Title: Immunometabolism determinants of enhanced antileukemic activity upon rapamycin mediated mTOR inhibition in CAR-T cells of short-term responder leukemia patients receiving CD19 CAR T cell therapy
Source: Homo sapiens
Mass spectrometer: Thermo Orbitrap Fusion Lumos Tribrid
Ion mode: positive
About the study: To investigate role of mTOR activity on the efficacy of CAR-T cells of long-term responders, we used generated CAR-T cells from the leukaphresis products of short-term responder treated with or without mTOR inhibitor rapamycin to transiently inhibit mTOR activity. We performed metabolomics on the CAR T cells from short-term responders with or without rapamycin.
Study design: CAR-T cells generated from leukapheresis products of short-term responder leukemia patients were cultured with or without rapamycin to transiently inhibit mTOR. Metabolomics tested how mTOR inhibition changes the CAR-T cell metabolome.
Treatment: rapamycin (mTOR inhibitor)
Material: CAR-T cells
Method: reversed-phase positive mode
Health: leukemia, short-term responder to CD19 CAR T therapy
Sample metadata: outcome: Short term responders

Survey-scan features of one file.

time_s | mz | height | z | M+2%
1003 | 421.2203 | 8.1e5 | - | -
1003 | 437.2538 | 7.9e5 | - | -
1003 | 349.1992 | 7.6e5 | - | -
1003 | 319.1948 | 6.8e5 | - | -
1003 | 296.1556 | 6.7e5 | - | -
1003 | 545.2566 | 6.5e5 | - | -
1003 | 356.0703 | 6.4e5 | - | -
1003 | 589.3191 | 5.2e5 | - | -
1003 | 599.3036 | 5.1e5 | - | -
1004 | 441.2095 | 2.2e6 | - | -
1004 | 501.2670 | 2.1e6 | - | -
1004 | 330.1605 | 1.8e6 | - | -
1004 | 395.2043 | 1.8e6 | - | -
1004 | 267.1206 | 1.7e6 | - | -
1004 | 255.1215 | 1.3e6 | - | -
1004 | 515.2825 | 1.3e6 | - | -
1004 | 297.1694 | 1.2e6 | - | -
1004 | 750.5425 | 1.2e6 | - | -
1004 | 359.1678 | 1.2e6 | - | -
1004 | 285.1697 | 1.0e6 | - | -
1004 | 499.2881 | 9.8e5 | - | -
1004 | 939.5948 | 9.6e5 | - | -
1004 | 257.1383 | 8.8e5 | - | -
1004 | 265.1047 | 8.2e5 | - | -
1004 | 219.1381 | 8.1e5 | - | -
1004 | 679.4477 | 7.6e5 | - | -
1004 | 585.2879 | 7.6e5 | - | -
1004 | 479.2621 | 7.2e5 | - | -
1004 | 335.1465 | 7.0e5 | - | -
1004 | 543.2773 | 6.8e5 | - | -
1004 | 381.1520 | 6.0e5 | - | -
1004 | 330.2277 | 5.8e5 | - | -
1005 | 471.2199 | 1.8e6 | - | -
1005 | 283.1154 | 1.5e6 | - | -
1005 | 339.1786 | 1.4e6 | - | -
1005 | 575.3034 | 1.3e6 | - | -
1005 | 369.2260 | 1.2e6 | - | -
1005 | 165.1135 | 1.1e6 | - | -
1005 | 481.2779 | 1.1e6 | - | -
1005 | 423.2362 | 1.1e6 | - | -
1005 | 665.4607 | 1.0e6 | - | -
1005 | 451.2305 | 8.2e5 | - | -
1005 | 109.0648 | 8.0e5 | - | -
1005 | 517.4232 | 7.9e5 | - | -
1005 | 471.2569 | 7.5e5 | - | -
1005 | 366.2120 | 6.7e5 | - | -
1005 | 495.4408 | 6.6e5 | - | -
1005 | 541.2617 | 6.5e5 | - | -
1005 | 503.4077 | 6.2e5 | - | -
1005 | 149.1325 | 5.8e5 | - | -
1005 | 361.1836 | 5.7e5 | - | -
1005 | 523.2508 | 5.4e5 | - | -
1005 | 477.4298 | 5.3e5 | - | -
1005 | 411.1991 | 1.9e6 | - | -
1005 | 309.1311 | 1.8e6 | - | -
1005 | 804.5509 | 1.8e6 | - | -
1005 | 357.1518 | 1.7e6 | - | -
1005 | 297.1314 | 1.6e6 | - | -
1005 | 295.1155 | 1.6e6 | - | -
1005 | 341.1954 | 1.4e6 | - | -
1005 | 417.2097 | 1.2e6 | - | -
1005 | 371.1671 | 1.1e6 | - | -
1005 | 397.2210 | 1.1e6 | - | -
1005 | 178.1227 | 1.1e6 | - | -
1005 | 133.1011 | 1.1e6 | - | -
1005 | 407.2044 | 1.0e6 | - | -
1005 | 467.2251 | 1.0e6 | - | -
1005 | 151.0754 | 8.0e5 | - | -
1005 | 131.0703 | 7.4e5 | - | -
1005 | 459.2001 | 7.3e5 | - | -
1005 | 192.1019 | 6.8e5 | - | -
1005 | 809.5864 | 6.6e5 | - | -
1005 | 573.3245 | 6.2e5 | - | -
1005 | 101.0597 | 6.1e5 | - | -
1006 | 353.1571 | 2.0e6 | - | -
1006 | 461.2356 | 2.0e6 | - | -
1006 | 724.5273 | 1.8e6 | 1 | -
1006 | 413.2150 | 1.4e6 | - | -
1006 | 685.4352 | 1.3e6 | 1 | -
1006 | 497.2358 | 1.3e6 | - | -
1006 | 573.2878 | 1.3e6 | - | -
1006 | 369.1519 | 1.1e6 | - | -
1006 | 531.2774 | 1.0e6 | - | -
1006 | 587.3036 | 9.4e5 | - | -
1006 | 431.1886 | 8.5e5 | - | -
1006 | 535.2720 | 8.5e5 | - | -
1006 | 599.3404 | 8.3e5 | - | -
1006 | 175.1118 | 8.3e5 | - | -
1006 | 321.1679 | 7.9e5 | - | -
1006 | 379.2103 | 7.9e5 | - | -
1006 | 473.3966 | 6.6e5 | - | -
1006 | 207.1379 | 6.3e5 | - | -
1006 | 399.1630 | 5.9e5 | - | -
1006 | 458.2436 | 5.8e5 | - | -
1006 | 506.2962 | 5.8e5 | - | -
1006 | 473.3179 | 1.9e6 | - | -
1006 | 513.2669 | 1.7e6 | - | -
1006 | 468.4410 | 1.6e6 | - | -
1006 | 194.1176 | 1.3e6 | - | -
1006 | 427.1939 | 1.3e6 | - | -
